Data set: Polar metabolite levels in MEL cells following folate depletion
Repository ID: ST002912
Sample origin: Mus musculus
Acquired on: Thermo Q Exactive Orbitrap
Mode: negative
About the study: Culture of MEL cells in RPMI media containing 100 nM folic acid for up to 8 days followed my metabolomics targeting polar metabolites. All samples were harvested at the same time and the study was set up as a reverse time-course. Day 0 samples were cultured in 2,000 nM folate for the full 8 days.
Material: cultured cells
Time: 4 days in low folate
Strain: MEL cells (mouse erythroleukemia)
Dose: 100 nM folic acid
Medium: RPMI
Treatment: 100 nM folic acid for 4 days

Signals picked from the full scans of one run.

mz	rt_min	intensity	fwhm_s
596.670	19.90	3.2e5	20
301.829	19.90	1.5e5	20
200.910	19.90	1.5e5	22
460.755	19.90	1.4e5	22
576.686	19.90	1.3e5	17
160.957	19.90	1.2e5	26
334.839	19.90	1.2e5	20
734.585	19.90	1.2e5	20
696.629	19.90	1.1e5	20
360.863	19.90	1.1e5	22
174.925	19.90	9.1e4	29
874.497	19.90	8.9e4	14
658.671	19.90	8.1e4	17
160.956	19.90	8.1e4	13
872.499	19.90	7.2e4	22
434.796	19.90	6.0e4	17
586.678	19.90	5.8e4	14
303.827	19.90	5.8e4	20
560.713	19.90	5.2e4	19
310.839	19.90	5.2e4	14
896.478	19.90	5.0e4	12
392.776	19.90	4.8e4	28
690.595	19.90	4.7e4	9
163.951	19.90	4.5e4	25
912.453	19.90	4.5e4	20
90.936	19.90	4.1e4	28
692.594	19.90	3.7e4	14
276.862	19.90	3.5e4	13
161.004	19.90	3.5e4	28
218.920	19.90	3.1e4	22
359.794	19.90	2.6e4	14
254.872	19.92	4.8e5	23
162.954	19.92	2.5e5	31
114.981	19.92	1.9e5	31
674.648	19.92	1.7e5	17
552.679	19.92	1.7e5	23
98.949	19.92	1.7e5	16
676.646	19.92	1.1e5	16
160.943	19.92	1.1e5	32
158.971	19.92	1.1e5	31
176.939	19.92	9.4e4	31
736.583	19.92	7.3e4	19
834.541	19.92	7.0e4	12
478.727	19.92	6.7e4	22
774.540	19.92	6.0e4	19
644.645	19.92	4.4e4	7
182.911	19.92	4.0e4	12
678.646	19.92	3.4e4	19
160.882	19.92	3.1e4	29
210.882	19.92	3.1e4	23
174.017	19.92	2.5e4	10
536.731	19.95	4.5e5	20
612.646	19.95	4.1e5	19
378.770	19.95	1.9e5	17
568.654	19.95	1.7e5	16
652.600	19.95	1.5e5	20
516.683	19.95	1.3e5	16
714.601	19.95	1.3e5	14
238.885	19.95	1.3e5	31
256.871	19.95	1.2e5	23
340.831	19.95	1.2e5	28
434.737	19.95	1.0e5	19
570.652	19.95	8.4e4	20
97.984	19.95	8.1e4	32
620.716	19.95	6.9e4	16
852.516	19.95	6.7e4	16
418.764	19.95	6.6e4	20
500.709	19.95	6.4e4	19
716.600	19.95	4.8e4	20
401.786	19.95	4.5e4	17
928.426	19.95	4.0e4	16
82.030	19.95	3.9e4	26
134.926	19.95	3.6e4	36
972.456	19.95	3.5e4	9
600.667	19.95	3.4e4	23
600.730	19.95	3.3e4	10
200.899	19.95	3.3e4	19
160.895	19.95	3.2e4	29
926.427	19.95	3.1e4	19
154.864	19.95	2.9e4	17
892.468	19.95	2.3e4	20
240.858	19.97	3.9e5	23
177.932	19.97	3.5e5	26
116.963	19.97	2.2e5	31
538.730	19.97	2.2e5	19
636.690	19.97	1.6e5	17
750.561	19.97	1.1e5	16
150.960	19.97	1.1e5	41
638.688	19.97	9.2e4	13
392.786	19.97	8.9e4	17
850.518	19.97	5.8e4	15
522.755	19.97	5.7e4	16
100.965	19.97	5.3e4	25
812.561	19.97	5.1e4	19
674.620	19.97	4.5e4	17
316.850	19.97	4.4e4	29
236.959	19.97	4.2e4	17
114.926	19.97	4.2e4	22
394.784	19.97	3.2e4	10
408.762	19.97	3.2e4	20
154.852	19.97	3.1e4	23
233.155	19.97	2.8e4	10
116.956	19.99	2.5e5	31
574.688	19.99	2.5e5	17
314.852	19.99	1.9e5	32
242.896	19.99	1.8e5	29
337.822	19.99	1.8e5	25
236.852	19.99	1.7e5	22
254.863	19.99	1.7e5	37
712.603	19.99	1.6e5	17
296.824	19.99	1.6e5	22
440.772	19.99	1.2e5	20
498.775	19.99	1.2e5	14
396.798	19.99	1.1e5	28
115.976	19.99	1.0e5	28
202.919	19.99	9.4e4	46
117.002	19.99	8.9e4	23
154.909	19.99	8.4e4	13
240.864	19.99	8.2e4	19
202.902	19.99	7.5e4	19
194.937	19.99	7.4e4	17
188.903	19.99	7.3e4	31
116.919	19.99	7.1e4	29
890.470	19.99	7.1e4	12
270.849	19.99	7.0e4	31
598.732	19.99	6.6e4	16
179.930	19.99	6.5e4	23
790.514	19.99	6.4e4	17
390.806	19.99	6.3e4	12
888.473	19.99	6.3e4	16
616.643	19.99	6.2e4	22
788.516	19.99	6.0e4	17
219.883	19.99	5.5e4	20
377.776	19.99	5.0e4	23
605.656	19.99	5.0e4	16
796.587	19.99	4.6e4	23
663.622	19.99	4.1e4	13
774.605	19.99	4.1e4	13
141.067	19.99	4.0e4	22
116.946	19.99	3.9e4	23
157.917	19.99	3.6e4	25
500.773	19.99	3.4e4	20
662.623	19.99	3.4e4	15
514.711	19.99	3.1e4	10
154.967	19.99	2.8e4	13
470.762	19.99	2.3e4	16
172.918	20.02	2.7e5	49
650.601	20.02	2.4e5	19
614.644	20.02	2.3e5	19
156.920	20.02	1.3e5	25
158.912	20.02	9.2e4	19
752.559	20.02	8.2e4	17
154.921	20.02	6.2e4	32
376.799	20.02	6.1e4	29
910.455	20.02	5.5e4	22
814.559	20.02	4.8e4	13
214.937	20.02	4.4e4	20
704.616	20.02	4.1e4	10
159.966	20.02	3.6e4	17
74.974	20.02	3.4e4	37
594.666	20.02	3.1e4	9
221.155	20.02	2.8e4	66
578.686	20.02	2.7e4	21
258.885	20.02	2.7e4	31
515.688	20.02	2.3e4	12
218.915	20.04	1.9e5	28
116.965	20.04	1.2e5	29
141.974	20.04	9.5e4	32
116.925	20.04	7.8e4	22
236.878	20.04	6.3e4	17
198.896	20.04	6.3e4	15
613.647	20.04	4.9e4	13
234.904	20.04	4.6e4	26
252.893	20.04	4.2e4	23
116.968	20.04	4.2e4	31
256.861	20.04	3.7e4	18
452.765	20.04	3.7e4	23
508.718	20.04	3.4e4	19
236.763	20.04	3.4e4	17
202.908	20.04	2.5e4	10
232.906	20.07	2.6e5	34
156.940	20.07	1.9e5	47
160.959	20.07	8.3e4	13
276.896	20.07	6.3e4	37
546.674	20.07	3.5e4	13
537.734	20.07	3.5e4	16
706.568	20.07	3.2e4	10
236.766	20.07	2.9e4	22
518.736	20.07	2.2e4	27
232.893	20.09	4.5e4	25
111.057	20.09	3.2e4	6
294.853	20.11	8.2e4	29
370.806	20.11	4.2e4	31
116.951	20.11	3.5e4	35
168.903	20.14	3.0e4	10
278.878	20.14	3.0e4	39
194.950	20.16	1.4e5	49
655.635	20.16	3.9e4	10
158.938	20.16	3.8e4	28
698.628	20.16	2.8e4	13
